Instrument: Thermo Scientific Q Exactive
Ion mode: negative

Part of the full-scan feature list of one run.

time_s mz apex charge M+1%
67 210.932 4.3e4 - -
68 236.953 4.7e4 - -
72 116.035 9.2e4 - -
74 114.936 5.3e4 - -
76 335.902 4.4e4 - -
76 179.038 3.5e5 - -
81 116.035 7.9e4 - -
83 114.066 4.3e4 - -
83 91.030 6.0e4 - -
87 116.035 6.8e4 - -
88 120.987 5.8e4 - -
89 94.951 4.9e4 - -
90 91.030 4.0e4 - -
91 114.936 4.0e4 - -
94 91.030 3.9e4 - -
95 130.135 4.7e4 - -
96 117.004 5.0e4 - -
98 91.030 3.9e4 - -
105 116.035 5.9e4 - -
107 91.030 4.7e4 - -
112 98.949 1.9e5 - -
113 489.278 2.2e5 1 30
113 433.141 7.8e4 - -
113 100.946 6.4e4 - -
115 421.227 1.3e5 1 21
115 239.997 1.2e5 - -
115 332.174 5.9e4 - -
115 217.976 9.7e4 - -
117 312.172 4.1e5 - -
117 145.051 4.9e4 - -
117 279.164 4.5e4 - -
118 187.007 3.1e5 1 8
118 473.283 1.4e5 1 34
118 200.986 9.0e4 - -
118 98.956 4.8e4 - -
118 266.151 4.5e4 - -
118 218.979 1.3e5 - -
118 309.174 9.3e4 - -
118 215.997 7.9e4 - -
118 417.211 4.9e4 - -
